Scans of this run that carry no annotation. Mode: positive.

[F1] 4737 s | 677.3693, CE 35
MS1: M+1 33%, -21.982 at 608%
[347.242 21]
[365.215 59]
[421.193 31]
[515.376 999]
[516.378 63]

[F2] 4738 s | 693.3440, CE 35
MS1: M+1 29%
[293.175 340]
[321.255 168]
[380.965 208]
[393.483 165]
[429.525 380]
[433.530 290]
[442.409 153]
[455.321 372]
[477.482 173]
[491.510 170]
[507.831 156]
[531.639 410]
[551.172 178]
[552.928 606]
[565.249 196]
[595.561 200]
[630.625 180]
[639.523 255]
[648.495 161]
[665.770 242]
[674.407 999]
[675.497 804]

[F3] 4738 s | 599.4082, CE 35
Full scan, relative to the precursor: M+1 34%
[183.172 50]
[197.029 53]
[203.211 78]
[207.240 85]
[208.955 60]
[221.169 960]
[247.189 69]
[281.213 51]
[299.361 102]
[365.324 55]
[373.309 74]
[387.285 64]
[391.300 427]
[401.289 63]
[419.379 152]
[427.416 131]
[441.504 117]
[443.342 46]
[507.410 999]
[525.283 52]
[563.457 93]
[581.447 492]

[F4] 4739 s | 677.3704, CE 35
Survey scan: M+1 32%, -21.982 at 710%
[347.176 29]
[365.224 60]
[421.268 24]
[515.448 999]
[516.412 59]

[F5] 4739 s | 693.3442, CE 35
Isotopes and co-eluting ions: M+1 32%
[241.187 221]
[293.157 250]
[321.002 633]
[351.361 160]
[367.355 189]
[368.876 189]
[386.278 167]
[455.055 496]
[465.387 143]
[485.547 147]
[513.428 215]
[522.336 189]
[531.351 412]
[551.292 193]
[553.356 373]
[595.712 219]
[605.664 197]
[615.222 145]
[631.374 156]
[634.762 211]
[674.432 999]
[675.246 617]

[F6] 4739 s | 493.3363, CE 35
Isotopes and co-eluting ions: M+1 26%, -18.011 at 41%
[178.988 86]
[254.230 90]
[297.351 97]
[313.296 131]
[348.992 100]
[351.411 123]
[353.218 71]
[378.084 142]
[381.113 89]
[393.289 91]
[394.303 238]
[397.244 195]
[411.105 73]
[412.982 119]
[421.362 96]
[422.225 81]
[435.417 108]
[449.772 132]
[469.792 220]
[470.519 93]
[475.064 999]
[476.443 217]

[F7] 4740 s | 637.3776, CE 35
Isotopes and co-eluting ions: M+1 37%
[183.080 21]
[313.299 999]
[314.349 169]
[331.114 24]
[341.409 21]
[383.198 21]
[385.415 27]
[397.294 22]
[409.288 44]
[439.276 122]
[457.323 632]
[458.376 137]
[475.169 135]
[476.233 31]
[619.456 45]
[620.514 26]

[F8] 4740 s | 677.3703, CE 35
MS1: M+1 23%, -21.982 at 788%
[347.130 26]
[365.098 65]
[421.304 27]
[515.403 999]
[516.535 76]

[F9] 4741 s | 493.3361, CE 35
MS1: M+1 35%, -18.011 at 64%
[208.036 59]
[329.235 82]
[343.235 183]
[347.348 259]
[349.998 93]
[366.744 165]
[373.124 60]
[382.321 62]
[397.197 71]
[401.730 77]
[405.326 80]
[419.223 131]
[423.093 74]
[424.303 96]
[432.974 97]
[435.345 109]
[437.501 89]
[457.409 151]
[472.166 72]
[474.559 160]
[475.322 999]
[484.744 186]

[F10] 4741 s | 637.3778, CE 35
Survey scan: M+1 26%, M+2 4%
[313.279 999]
[314.284 165]
[331.190 24]
[385.222 29]
[397.314 21]
[409.318 32]
[439.295 95]
[440.236 26]
[457.312 593]
[458.355 119]
[475.213 142]
[476.311 30]
[619.236 33]
[620.381 45]

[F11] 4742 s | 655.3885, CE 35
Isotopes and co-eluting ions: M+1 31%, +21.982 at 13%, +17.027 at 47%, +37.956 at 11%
[275.240 79]
[339.347 71]
[354.311 69]
[369.419 70]
[371.279 260]
[375.009 98]
[390.185 65]
[441.208 126]
[477.307 117]
[495.206 93]
[522.257 173]
[528.858 145]
[541.568 111]
[555.420 118]
[590.485 76]
[598.290 114]
[599.462 72]
[611.330 81]
[613.641 114]
[624.865 148]
[627.365 99]
[639.316 999]

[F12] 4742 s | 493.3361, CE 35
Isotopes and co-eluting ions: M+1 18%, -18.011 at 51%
[222.974 163]
[237.959 168]
[287.053 189]
[300.985 202]
[321.284 286]
[343.076 154]
[367.271 204]
[383.280 287]
[391.154 226]
[393.330 262]
[409.458 156]
[413.379 263]
[414.208 183]
[418.812 153]
[422.916 339]
[433.244 330]
[441.376 241]
[447.769 241]
[448.892 277]
[461.542 330]
[474.693 271]
[475.421 999]

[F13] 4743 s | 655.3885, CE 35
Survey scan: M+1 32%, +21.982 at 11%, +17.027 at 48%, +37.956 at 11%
[211.074 184]
[330.192 167]
[335.335 148]
[371.025 184]
[395.445 138]
[469.488 334]
[473.381 196]
[523.289 171]
[547.398 165]
[559.405 492]
[565.669 172]
[567.451 248]
[573.572 145]
[576.573 553]
[591.252 206]
[597.448 574]
[607.359 315]
[621.353 141]
[625.261 736]
[629.514 235]
[638.784 999]
[639.618 601]

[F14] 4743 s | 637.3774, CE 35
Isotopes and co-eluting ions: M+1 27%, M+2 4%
[201.037 31]
[313.324 999]
[314.287 159]
[331.105 25]
[341.184 21]
[355.276 28]
[385.303 26]
[409.472 30]
[421.263 26]
[439.151 150]
[440.405 23]
[457.325 673]
[458.393 110]
[475.234 143]
[476.217 25]
[619.283 27]

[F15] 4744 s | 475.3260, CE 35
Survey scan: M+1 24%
[183.019 22]
[239.053 24]
[257.224 31]
[313.379 999]
[383.367 26]
[385.307 32]
[439.361 36]
[457.378 218]

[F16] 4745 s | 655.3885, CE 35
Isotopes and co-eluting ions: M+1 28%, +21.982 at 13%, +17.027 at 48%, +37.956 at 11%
[263.227 119]
[303.360 170]
[325.088 129]
[367.054 111]
[370.876 156]
[389.269 96]
[406.754 128]
[411.275 113]
[510.355 106]
[545.459 165]
[581.299 123]
[583.407 146]
[595.412 256]
[597.270 300]
[599.458 117]
[611.312 231]
[625.270 209]
[627.492 156]
[628.427 112]
[638.573 390]
[639.307 999]
[641.212 139]

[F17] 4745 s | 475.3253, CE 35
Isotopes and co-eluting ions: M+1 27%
[239.079 35]
[257.262 22]
[313.283 999]
[355.334 26]
[383.310 20]
[385.231 39]
[439.407 38]
[457.286 254]

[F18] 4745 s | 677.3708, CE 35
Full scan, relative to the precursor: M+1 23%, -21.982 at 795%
[347.288 23]
[365.264 65]
[421.184 36]
[515.446 999]
[516.428 337]

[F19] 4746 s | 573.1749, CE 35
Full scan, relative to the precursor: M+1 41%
[201.993 27]
[203.097 337]
[269.177 30]
[287.152 999]
[489.266 39]
[554.598 30]
[555.482 30]

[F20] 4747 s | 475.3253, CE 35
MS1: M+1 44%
[239.050 37]
[313.368 999]
[355.278 27]
[385.330 35]
[439.360 27]
[456.727 25]
[457.419 250]

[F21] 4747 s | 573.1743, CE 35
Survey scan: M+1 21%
[202.994 346]
[269.100 42]
[287.077 999]
[489.289 61]
[555.347 30]

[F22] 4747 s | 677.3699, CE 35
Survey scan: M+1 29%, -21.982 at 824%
[347.179 27]
[365.244 71]
[421.257 29]
[515.415 999]
[516.435 345]

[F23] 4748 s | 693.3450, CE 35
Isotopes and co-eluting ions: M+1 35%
[293.235 555]
[320.844 394]
[322.192 241]
[343.201 172]
[411.499 239]
[455.149 697]
[456.437 145]
[520.051 169]
[523.365 141]
[531.310 927]
[537.741 185]
[538.459 152]
[574.236 372]
[575.524 234]
[587.869 189]
[595.776 335]
[612.754 215]
[620.016 208]
[621.797 207]
[665.643 143]
[675.567 518]
[676.510 999]

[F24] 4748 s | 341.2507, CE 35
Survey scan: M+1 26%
[109.080 24]
[120.971 34]
[135.088 48]
[146.958 20]
[149.190 30]
[161.042 24]
[217.048 22]
[231.153 23]
[243.283 31]
[245.179 29]
[247.213 57]
[305.363 27]
[323.241 999]

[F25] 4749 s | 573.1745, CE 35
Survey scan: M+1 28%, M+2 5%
[201.003 22]
[202.025 43]
[203.100 353]
[215.035 23]
[269.105 31]
[287.106 999]
[489.274 38]
[554.651 24]

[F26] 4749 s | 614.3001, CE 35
[241.244 131]
[268.982 130]
[329.231 171]
[331.267 166]
[460.309 174]
[462.660 142]
[469.674 160]
[481.504 162]
[511.274 289]
[516.189 131]
[525.544 185]
[531.818 185]
[541.554 317]
[554.726 352]
[569.517 233]
[573.230 179]
[576.941 231]
[578.318 142]
[581.539 350]
[595.818 999]
[596.561 575]
[597.658 296]

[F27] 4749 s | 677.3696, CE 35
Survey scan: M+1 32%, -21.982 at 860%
[347.229 21]
[365.200 69]
[421.218 26]
[515.394 999]
[516.391 408]

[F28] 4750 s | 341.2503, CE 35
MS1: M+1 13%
[121.044 27]
[134.997 34]
[147.098 26]
[149.145 37]
[161.091 22]
[175.120 22]
[243.164 22]
[247.294 57]
[305.201 25]
[323.226 999]

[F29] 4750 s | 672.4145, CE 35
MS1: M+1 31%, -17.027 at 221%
[266.295 123]
[313.300 26]
[347.337 945]
[428.393 25]
[509.319 21]
[512.576 341]
[593.393 999]
[594.061 416]
[656.526 23]

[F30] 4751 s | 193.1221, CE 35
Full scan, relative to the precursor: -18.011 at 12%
[90.926 28]
[104.978 108]
[121.099 25]
[123.038 52]
[136.965 184]
[147.034 999]
[149.011 42]
[165.082 66]
[175.040 442]

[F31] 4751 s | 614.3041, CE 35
[223.072 71]
[314.215 80]
[328.357 78]
[347.226 84]
[359.284 81]
[386.182 85]
[395.192 121]
[413.267 75]
[422.373 72]
[441.152 72]
[467.249 107]
[498.326 71]
[524.513 75]
[528.640 110]
[539.478 140]
[540.332 115]
[563.550 84]
[567.475 184]
[578.465 196]
[595.417 999]
[596.282 565]
[596.893 111]

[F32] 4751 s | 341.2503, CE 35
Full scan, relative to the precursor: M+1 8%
[121.078 32]
[135.066 45]
[148.966 27]
[160.992 22]
[175.095 21]
[247.294 47]
[323.268 999]

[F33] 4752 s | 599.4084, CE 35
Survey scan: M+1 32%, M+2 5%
[181.128 71]
[183.175 83]
[203.182 208]
[207.165 70]
[221.099 999]
[222.127 117]
[247.213 96]
[287.261 75]
[299.279 159]
[365.395 71]
[387.385 65]
[391.261 467]
[392.393 86]
[401.351 65]
[419.328 187]
[427.333 104]
[441.331 108]
[507.449 723]
[508.504 246]
[563.448 166]
[581.469 734]
[582.419 236]

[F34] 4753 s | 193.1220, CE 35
[91.024 37]
[105.020 99]
[123.055 56]
[136.970 186]
[147.038 999]
[149.131 42]
[165.111 60]
[175.012 420]

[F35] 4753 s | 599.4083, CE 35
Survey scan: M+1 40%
[203.086 105]
[207.118 48]
[209.156 63]
[211.211 62]
[221.072 999]
[222.147 103]
[247.265 58]
[273.180 56]
[299.151 116]
[365.375 97]
[373.354 78]
[391.318 349]
[392.425 77]
[419.427 107]
[427.358 126]
[507.361 649]
[508.413 233]
[525.448 67]
[563.456 101]
[564.549 51]
[581.485 571]
[582.518 245]

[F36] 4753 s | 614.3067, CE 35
[207.126 159]
[276.917 91]
[347.846 94]
[381.367 97]
[395.466 151]
[460.987 108]
[465.105 138]
[472.156 97]
[497.476 157]
[510.363 99]
[529.559 162]
[540.070 213]
[541.164 154]
[543.971 92]
[552.351 122]
[567.504 112]
[568.333 126]
[569.749 158]
[578.897 91]
[584.642 185]
[595.398 999]
[596.382 355]

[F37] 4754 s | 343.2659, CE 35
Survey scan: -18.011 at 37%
[283.274 92]
[307.181 40]
[325.285 999]

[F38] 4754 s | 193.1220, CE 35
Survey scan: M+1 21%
[91.033 29]
[105.080 101]
[122.974 55]
[136.989 187]
[146.996 999]
[149.081 48]
[165.129 64]
[175.018 430]

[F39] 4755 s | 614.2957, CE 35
[311.092 112]
[333.382 125]
[347.281 155]
[360.089 113]
[398.663 204]
[448.386 127]
[497.442 171]
[513.429 157]
[521.095 140]
[533.399 126]
[536.471 131]
[541.602 148]
[545.842 120]
[553.487 205]
[554.779 164]
[555.412 124]
[574.393 129]
[581.384 191]
[582.516 132]
[595.412 999]
[596.362 471]
[597.162 138]

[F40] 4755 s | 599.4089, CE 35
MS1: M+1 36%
[203.233 114]
[207.113 61]
[209.137 67]
[211.139 72]
[221.097 999]
[222.164 124]
[281.182 68]
[287.244 70]
[299.322 110]
[327.115 54]
[365.419 109]
[373.426 80]
[391.308 303]
[392.400 110]
[419.426 90]
[427.375 129]
[441.464 68]
[507.350 524]
[508.403 213]
[563.465 98]
[581.502 434]
[582.610 191]

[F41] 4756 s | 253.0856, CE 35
[119.025 36]
[129.107 103]
[135.071 36]
[141.004 31]
[151.061 999]
[151.872 122]
[176.884 34]
[191.113 36]
[193.113 87]
[193.995 32]
[194.955 127]
[197.097 135]
[207.171 115]
[209.164 65]
[210.231 54]
[217.158 118]
[223.217 42]
[224.206 68]
[225.172 340]
[235.238 427]
[238.069 242]
[241.057 30]

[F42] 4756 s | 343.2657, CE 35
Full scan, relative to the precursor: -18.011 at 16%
[283.304 308]
[307.239 44]
[324.258 133]
[325.248 999]

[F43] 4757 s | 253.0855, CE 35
[80.955 31]
[94.986 43]
[103.121 38]
[125.002 30]
[129.053 93]
[151.041 999]
[151.954 71]
[169.150 48]
[174.901 75]
[179.231 40]
[188.095 29]
[194.905 58]
[197.028 145]
[207.219 34]
[209.030 46]
[211.167 134]
[212.051 76]
[224.128 45]
[225.225 283]
[235.259 400]
[238.099 191]
[251.145 42]

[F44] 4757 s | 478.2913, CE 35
[263.156 28]
[337.385 999]
[417.061 39]
[460.194 852]

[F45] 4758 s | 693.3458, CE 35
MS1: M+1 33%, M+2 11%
[293.140 141]
[321.189 86]
[335.708 71]
[363.077 103]
[385.295 90]
[437.127 91]
[441.512 85]
[458.249 95]
[480.467 70]
[503.585 70]
[517.425 150]
[521.269 182]
[531.918 333]
[623.462 134]
[630.890 72]
[635.181 145]
[648.366 115]
[649.931 132]
[657.477 220]
[662.862 104]
[675.507 999]
[676.669 504]

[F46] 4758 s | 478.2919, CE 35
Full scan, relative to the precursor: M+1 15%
[263.304 34]
[337.302 999]
[417.115 49]
[460.230 924]

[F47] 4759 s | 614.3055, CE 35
[345.196 104]
[402.184 115]
[420.182 95]
[458.658 119]
[485.469 120]
[497.449 133]
[520.527 98]
[550.617 102]
[551.473 134]
[554.451 111]
[555.461 109]
[557.690 122]
[564.593 94]
[567.479 141]
[568.704 291]
[569.535 189]
[578.175 220]
[582.512 95]
[591.081 156]
[595.360 702]
[596.391 999]
[597.656 179]

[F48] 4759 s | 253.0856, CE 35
[103.016 41]
[109.139 47]
[129.045 100]
[147.024 43]
[151.050 999]
[152.058 84]
[161.166 54]
[173.057 43]
[174.851 59]
[179.045 62]
[190.937 54]
[195.148 52]
[197.061 145]
[207.039 44]
[209.133 42]
[210.161 50]
[211.200 118]
[217.101 91]
[224.183 54]
[225.111 214]
[235.218 350]
[238.069 153]

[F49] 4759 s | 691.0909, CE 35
[211.151 78]
[379.239 82]
[395.359 85]
[457.212 81]
[507.374 77]
[527.438 76]
[529.391 103]
[533.565 242]
[545.987 99]
[571.464 109]
[601.585 90]
[604.454 121]
[618.426 101]
[619.605 75]
[630.387 244]
[631.553 95]
[645.282 103]
[646.331 74]
[654.542 82]
[655.520 122]
[672.526 999]
[673.591 237]

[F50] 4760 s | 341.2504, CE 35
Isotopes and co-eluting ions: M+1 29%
[283.301 842]
[307.197 36]
[325.206 999]

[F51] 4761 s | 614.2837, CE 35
[215.221 158]
[263.146 148]
[269.135 168]
[273.042 136]
[325.241 127]
[355.193 149]
[391.443 144]
[451.119 132]
[515.581 198]
[519.619 127]
[525.646 190]
[553.391 209]
[567.450 218]
[568.364 252]
[570.763 263]
[573.527 143]
[577.437 178]
[581.556 145]
[583.326 289]
[595.433 836]
[596.426 999]
[597.366 145]

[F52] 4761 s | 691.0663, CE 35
[270.166 105]
[271.993 61]
[285.029 83]
[420.199 101]
[493.336 80]
[517.726 128]
[533.421 73]
[549.449 69]
[557.403 58]
[559.508 104]
[564.784 185]
[581.230 87]
[586.073 62]
[590.590 110]
[609.456 89]
[623.926 60]
[644.297 63]
[648.725 79]
[654.442 74]
[658.316 75]
[672.542 999]
[673.371 190]

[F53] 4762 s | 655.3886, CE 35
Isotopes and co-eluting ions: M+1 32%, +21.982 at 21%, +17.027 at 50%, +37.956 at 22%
[311.154 61]
[350.395 80]
[388.115 55]
[403.079 77]
[441.438 74]
[473.420 77]
[477.726 88]
[509.442 65]
[525.311 55]
[532.100 85]
[581.116 60]
[600.631 63]
[609.322 87]
[611.468 77]
[619.430 55]
[623.488 74]
[627.350 57]
[632.118 52]
[636.802 999]
[637.575 424]
[638.526 52]
[646.009 100]

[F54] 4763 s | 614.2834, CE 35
[328.095 169]
[363.436 126]
[365.360 208]
[385.423 212]
[426.678 163]
[441.397 194]
[507.037 136]
[527.683 220]
[544.844 129]
[564.670 116]
[567.673 142]
[570.481 114]
[577.478 358]
[578.538 413]
[583.561 346]
[584.918 133]
[585.625 135]
[592.307 163]
[595.396 999]
[596.412 418]
[597.291 230]
[605.021 107]

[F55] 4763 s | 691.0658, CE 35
[367.304 176]
[417.189 130]
[420.494 124]
[462.957 190]
[528.359 136]
[533.349 271]
[546.555 189]
[547.426 258]
[556.313 303]
[561.498 149]
[575.724 147]
[593.808 223]
[629.210 136]
[632.305 123]
[645.035 136]
[646.345 324]
[650.304 162]
[654.875 257]
[668.967 161]
[672.353 999]
[673.616 744]
[681.557 180]

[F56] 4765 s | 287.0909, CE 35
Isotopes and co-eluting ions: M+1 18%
[201.042 40]
[202.116 68]
[203.027 999]
[214.991 22]

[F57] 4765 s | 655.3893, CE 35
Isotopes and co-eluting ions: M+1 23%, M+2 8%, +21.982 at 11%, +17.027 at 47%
[272.088 80]
[303.012 82]
[394.474 73]
[455.200 113]
[472.440 94]
[477.434 115]
[478.947 68]
[539.450 125]
[568.863 66]
[577.268 65]
[583.502 131]
[584.473 104]
[595.424 87]
[607.580 112]
[610.778 101]
[611.555 108]
[614.224 72]
[619.625 65]
[636.748 999]
[637.563 683]
[645.718 75]
[646.482 105]

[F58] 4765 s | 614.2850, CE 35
[247.120 103]
[347.254 153]
[364.356 147]
[377.366 118]
[385.142 139]
[400.282 105]
[417.333 134]
[441.513 103]
[479.330 124]
[481.533 118]
[483.182 115]
[503.594 102]
[521.360 203]
[527.608 190]
[553.566 400]
[555.493 106]
[567.355 145]
[582.448 155]
[583.461 132]
[595.469 999]
[596.359 523]
[604.732 142]

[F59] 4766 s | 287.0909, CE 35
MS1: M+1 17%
[201.020 39]
[202.152 70]
[202.987 999]

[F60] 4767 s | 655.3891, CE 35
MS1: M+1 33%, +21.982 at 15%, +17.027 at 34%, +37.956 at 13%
[367.268 114]
[369.340 103]
[399.256 54]
[400.684 93]
[441.299 49]
[473.355 68]
[475.334 51]
[501.390 47]
[523.218 71]
[573.344 52]
[575.181 82]
[579.628 103]
[589.403 113]
[595.437 58]
[609.337 117]
[610.888 164]
[613.099 47]
[618.365 88]
[619.244 49]
[623.390 75]
[636.571 489]
[637.502 999]

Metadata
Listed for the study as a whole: Petroselinum crispum, blank sample
Instrument: LTQ-FT (Thermo Fisher Scientific)
Sample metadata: cultivar: Paramount; tissue: shoot; treatment: cultivation shelf grown; organism: Petroselinum crispum
Project: LC-MS analysis of parsley
